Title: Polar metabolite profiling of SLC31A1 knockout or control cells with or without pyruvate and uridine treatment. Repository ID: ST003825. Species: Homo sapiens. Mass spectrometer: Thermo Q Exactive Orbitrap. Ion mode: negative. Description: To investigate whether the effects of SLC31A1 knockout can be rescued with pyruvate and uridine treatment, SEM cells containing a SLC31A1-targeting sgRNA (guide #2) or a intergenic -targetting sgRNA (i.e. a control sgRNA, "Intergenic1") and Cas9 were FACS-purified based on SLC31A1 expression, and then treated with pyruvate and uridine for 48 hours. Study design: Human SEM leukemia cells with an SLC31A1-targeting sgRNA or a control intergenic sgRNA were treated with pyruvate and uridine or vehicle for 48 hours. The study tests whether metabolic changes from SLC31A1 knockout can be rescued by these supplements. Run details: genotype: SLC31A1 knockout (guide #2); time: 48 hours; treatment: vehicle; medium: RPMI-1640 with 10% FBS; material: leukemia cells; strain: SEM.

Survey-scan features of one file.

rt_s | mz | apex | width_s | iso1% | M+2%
852 | 174.041 | 7.7e4 | 199 | - | -
854 | 112.988 | 1.7e5 | 6 | - | -
858 | 118.999 | 1.3e5 | 19 | - | -
860 | 112.988 | 1.6e5 | 6 | - | -
866 | 507.063 | 1.1e5 | 43 | 24 | -
868 | 373.042 | 1.3e5 | 12 | 15 | -
868 | 381.969 | 7.9e4 | 20 | - | -
871 | 384.004 | 9.6e4 | 14 | 20 | -
877 | 117.019 | 4.3e5 | 11 | - | -
878 | 111.009 | 6.1e5 | 8 | - | -
878 | 168.984 | 1.3e5 | 25 | - | -
880 | 432.943 | 9.1e4 | 17 | - | -
881 | 412.956 | 9.0e5 | 22 | 16 | 3
882 | 167.976 | 1.0e5 | 20 | - | -
882 | 212.973 | 9.8e4 | 22 | - | -
883 | 105.019 | 6.4e5 | 14 | 4 | -
883 | 111.009 | 5.9e5 | 9 | - | -
883 | 117.019 | 3.9e5 | 5 | - | -
883 | 322.981 | 1.4e5 | 24 | 20 | -
883 | 366.971 | 1.4e5 | 26 | - | -
884 | 378.989 | 1.9e5 | 19 | - | -
887 | 275.041 | 1.4e5 | 14 | - | -
889 | 238.892 | 7.9e4 | 20 | - | -
889 | 444.948 | 1.1e5 | 19 | 18 | -
891 | 99.009 | 4.7e5 | 12 | 6 | -
891 | 117.019 | 4.3e5 | 9 | - | -
892 | 417.068 | 1.5e5 | 96 | - | -
897 | 111.009 | 6.2e5 | 20 | - | -
899 | 503.049 | 1.0e5 | 15 | 22 | -
902 | 99.009 | 4.8e5 | 22 | - | -
905 | 335.008 | 1.9e5 | 20 | - | -
905 | 141.002 | 1.8e5 | 17 | - | -
905 | 228.999 | 1.5e5 | 12 | - | -
905 | 382.966 | 1.3e5 | 27 | - | -
906 | 112.988 | 1.6e5 | 9 | - | -
909 | 105.019 | 6.1e5 | 6 | - | -
909 | 123.999 | 2.5e5 | 19 | - | -
911 | 479.068 | 1.1e5 | 36 | - | -
913 | 112.988 | 1.5e5 | 5 | - | -
914 | 111.009 | 5.5e5 | 6 | - | -
917 | 117.019 | 3.9e5 | 8 | - | -
920 | 111.009 | 5.3e5 | 6 | - | -
922 | 105.019 | 6.2e5 | 16 | - | -
922 | 166.055 | 9.5e4 | 318 | - | -
923 | 123.999 | 2.4e5 | 11 | - | -
923 | 112.988 | 1.7e5 | 11 | - | -
926 | 135.945 | 7.6e4 | 265 | - | -
928 | 363.977 | 2.4e5 | 19 | 15 | -
928 | 111.009 | 5.2e5 | 5 | - | -
931 | 105.019 | 5.6e5 | 6 | - | -
931 | 258.921 | 1.8e5 | 132 | - | -
931 | 406.903 | 1.5e5 | 134 | - | -
931 | 231.975 | 7.6e4 | 16 | - | -
934 | 111.009 | 5.6e5 | 12 | - | -
934 | 112.988 | 1.5e5 | 11 | - | -
936 | 135.030 | 1.6e6 | 110 | - | -
936 | 80.965 | 6.9e5 | 165 | - | -
936 | 306.986 | 6.2e5 | 9 | 13 | 10
936 | 99.009 | 4.6e5 | 14 | - | -
936 | 117.019 | 4.3e5 | 16 | - | -
936 | 257.982 | 3.6e5 | 3 | 11 | 18
936 | 123.999 | 2.9e5 | 20 | 6 | -
936 | 275.013 | 2.3e5 | 5 | 13 | -
936 | 362.994 | 2.2e5 | 4 | 14 | 101
936 | 426.937 | 1.5e5 | 5 | 17 | 15
937 | 145.014 | 1.2e6 | 129 | - | -
937 | 105.019 | 6.6e5 | 14 | - | -
937 | 91.022 | 3.0e5 | 309 | - | -
937 | 121.030 | 2.8e5 | 101 | - | -
942 | 117.019 | 4.0e5 | 6 | - | -
944 | 257.982 | 1.3e5 | 3 | - | -
945 | 111.009 | 5.3e5 | 5 | - | -
945 | 381.988 | 1.5e5 | 16 | - | -
948 | 99.009 | 4.3e5 | 6 | - | -
950 | 111.009 | 5.1e5 | 19 | - | -
950 | 112.988 | 1.5e5 | 9 | - | -
950 | 237.125 | 1.0e5 | 339 | - | -
953 | 105.019 | 5.7e5 | 9 | - | -
956 | 99.009 | 4.2e5 | 6 | - | -
958 | 147.030 | 6.7e5 | 17 | - | -
958 | 425.971 | 8.6e4 | 19 | - | -
961 | 76.970 | 2.8e5 | 6 | - | -
962 | 533.059 | 9.2e4 | 18 | - | -
964 | 89.024 | 5.1e5 | 6 | - | -
964 | 112.988 | 1.4e5 | 5 | - | -
967 | 117.019 | 4.1e5 | 8 | - | -
968 | 99.009 | 4.5e5 | 20 | 4 | -
968 | 101.024 | 2.9e5 | 119 | - | -
975 | 154.948 | 3.0e5 | 189 | - | -
979 | 147.030 | 7.2e5 | 19 | - | -
979 | 111.009 | 5.3e5 | 12 | - | -
981 | 96.977 | 1.1e5 | 19 | - | -
981 | 119.035 | 1.0e5 | 20 | - | -
984 | 357.011 | 8.1e4 | 16 | 16 | -
984 | 250.948 | 1.3e5 | 180 | - | -
987 | 172.958 | 6.8e5 | 209 | - | -
987 | 111.009 | 5.0e5 | 6 | - | -
987 | 123.999 | 2.6e5 | 43 | - | -
987 | 96.977 | 1.1e5 | 11 | - | -
989 | 328.926 | 2.1e5 | 104 | - | -
